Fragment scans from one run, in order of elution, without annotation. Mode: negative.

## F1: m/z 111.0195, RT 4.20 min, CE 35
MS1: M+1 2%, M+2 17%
m/z 111.019 / 999, 78.958 / 251, 83.188 / 228, 62.396 / 227, 96.415 / 222, 59.723 / 221, 107.471 / 214, 76.691 / 212, 71.723 / 205.

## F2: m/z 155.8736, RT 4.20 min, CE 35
m/z 155.873 / 999, 52.042 / 442, 135.886 / 422, 75.002 / 399, 109.144 / 387.

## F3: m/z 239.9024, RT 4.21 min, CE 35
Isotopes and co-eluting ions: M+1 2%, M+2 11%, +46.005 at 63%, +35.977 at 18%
m/z 173.467 / 999, 110.024 / 747, 51.371 / 384, 215.778 / 367, 82.852 / 363, 98.521 / 346, 62.516 / 340, 64.018 / 338, 61.614 / 310.

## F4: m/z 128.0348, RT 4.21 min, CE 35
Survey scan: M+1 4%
m/z 128.035 / 999, 78.813 / 552, 84.423 / 521, 77.062 / 473, 65.289 / 468, 117.859 / 446, 73.414 / 444, 58.762 / 440, 103.371 / 439.

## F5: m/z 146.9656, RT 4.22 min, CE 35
m/z 61.988 / 999, 102.931 / 365, 102.937 / 151, 89.024 / 138, 102.948 / 121, 91.124 / 89, 108.023 / 88.

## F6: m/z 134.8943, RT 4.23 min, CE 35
m/z 134.894 / 999, 92.025 / 834, 99.925 / 336, 97.078 / 183, 105.872 / 174, 100.861 / 142.

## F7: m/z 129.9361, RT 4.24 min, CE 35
m/z 88.040 / 999, 61.988 / 648, 79.045 / 406, 71.985 / 392.

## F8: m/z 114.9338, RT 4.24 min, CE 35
m/z 97.931 / 999, 114.933 / 718, 94.080 / 245, 77.006 / 219.

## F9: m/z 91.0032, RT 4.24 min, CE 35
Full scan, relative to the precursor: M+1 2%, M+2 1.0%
m/z 68.299 / 999, 87.547 / 918, 52.978 / 889.

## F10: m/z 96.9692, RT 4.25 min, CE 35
m/z 78.959 / 999, 79.957 / 734.

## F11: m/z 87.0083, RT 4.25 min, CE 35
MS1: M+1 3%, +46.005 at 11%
m/z 87.008 / 999, 53.138 / 392, 68.379 / 377, 74.626 / 376, 77.208 / 369, 68.393 / 364, 51.319 / 349, 80.011 / 348, 69.761 / 337, 56.553 / 331.

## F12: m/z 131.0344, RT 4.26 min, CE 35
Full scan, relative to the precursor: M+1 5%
m/z 100.933 / 999, 87.045 / 320, 131.034 / 70, 99.925 / 68.

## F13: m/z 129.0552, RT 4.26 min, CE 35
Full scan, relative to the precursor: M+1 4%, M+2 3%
m/z 65.079 / 999, 52.905 / 963, 63.942 / 874.

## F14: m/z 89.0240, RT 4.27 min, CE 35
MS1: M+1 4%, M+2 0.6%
m/z 89.024 / 999, 87.008 / 22, 60.164 / 22, 87.262 / 20, 57.197 / 19, 53.149 / 18, 67.531 / 18, 82.835 / 18, 54.886 / 17.

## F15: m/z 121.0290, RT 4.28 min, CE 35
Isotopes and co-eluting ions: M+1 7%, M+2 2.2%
m/z 121.029 / 999, 92.026 / 198, 93.034 / 60, 50.942 / 47, 70.959 / 45, 57.938 / 36.

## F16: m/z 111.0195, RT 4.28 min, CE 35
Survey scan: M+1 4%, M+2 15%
m/z 111.019 / 999, 59.693 / 267, 60.652 / 252, 70.785 / 250, 62.089 / 230, 61.446 / 225, 106.387 / 222, 68.715 / 218.

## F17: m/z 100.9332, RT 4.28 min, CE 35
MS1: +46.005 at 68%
m/z 55.299 / 999, 63.785 / 833, 54.469 / 796, 59.611 / 720, 55.589 / 677, 52.896 / 676.

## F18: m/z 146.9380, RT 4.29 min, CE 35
m/z 61.988 / 999, 102.931 / 121, 134.744 / 91, 97.813 / 89, 59.771 / 88, 73.431 / 84, 141.421 / 82, 96.817 / 80, 92.532 / 78, 104.288 / 76.

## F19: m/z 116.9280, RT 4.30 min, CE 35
m/z 99.925 / 999, 116.928 / 923, 73.029 / 50.

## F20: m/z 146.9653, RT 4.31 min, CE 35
m/z 61.988 / 999, 102.931 / 163, 83.956 / 76, 77.932 / 75, 100.042 / 70.

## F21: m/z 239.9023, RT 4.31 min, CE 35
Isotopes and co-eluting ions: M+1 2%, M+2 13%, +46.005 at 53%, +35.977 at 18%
m/z 110.024 / 999, 151.923 / 825, 149.907 / 808, 167.918 / 767, 217.033 / 546, 89.025 / 528, 87.980 / 512.

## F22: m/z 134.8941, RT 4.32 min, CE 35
m/z 134.894 / 999, 92.025 / 487, 99.925 / 314, 107.036 / 121.

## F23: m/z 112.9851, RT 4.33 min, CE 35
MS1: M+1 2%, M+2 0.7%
m/z 68.995 / 999, 90.995 / 272, 112.985 / 269, 65.900 / 203.

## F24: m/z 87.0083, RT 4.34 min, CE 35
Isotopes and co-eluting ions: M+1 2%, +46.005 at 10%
m/z 87.008 / 999, 84.069 / 590, 60.985 / 573, 50.027 / 507.

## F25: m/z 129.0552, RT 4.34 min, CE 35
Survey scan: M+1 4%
m/z 98.938 / 999, 94.556 / 962, 93.759 / 961, 125.107 / 857, 116.446 / 841, 69.274 / 806, 51.632 / 804, 83.454 / 792, 89.801 / 758.

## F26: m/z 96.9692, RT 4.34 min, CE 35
m/z 78.959 / 999, 79.957 / 791.

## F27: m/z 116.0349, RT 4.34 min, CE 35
m/z 99.925 / 999.

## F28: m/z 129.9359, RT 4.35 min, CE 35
m/z 61.988 / 999, 88.040 / 633, 50.917 / 271, 55.066 / 269, 126.866 / 257.

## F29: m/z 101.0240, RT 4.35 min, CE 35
m/z 101.024 / 999, 82.916 / 540, 63.905 / 485, 71.026 / 423.

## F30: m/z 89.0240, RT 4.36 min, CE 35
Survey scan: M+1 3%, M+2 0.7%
m/z 89.024 / 999, 87.008 / 18, 70.854 / 17, 68.282 / 17, 55.335 / 16.

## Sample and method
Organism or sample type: Homo sapiens
Acquired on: Thermo Fusion Tribrid Orbitrap
Preparation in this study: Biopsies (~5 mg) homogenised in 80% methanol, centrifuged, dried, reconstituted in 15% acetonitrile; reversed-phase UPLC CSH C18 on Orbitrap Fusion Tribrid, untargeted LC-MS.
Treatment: after FMT-AID
Material: colon biopsy
Clinical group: ulcerative colitis
This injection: factor: Post-FMT; sample source: Biopsy
Study: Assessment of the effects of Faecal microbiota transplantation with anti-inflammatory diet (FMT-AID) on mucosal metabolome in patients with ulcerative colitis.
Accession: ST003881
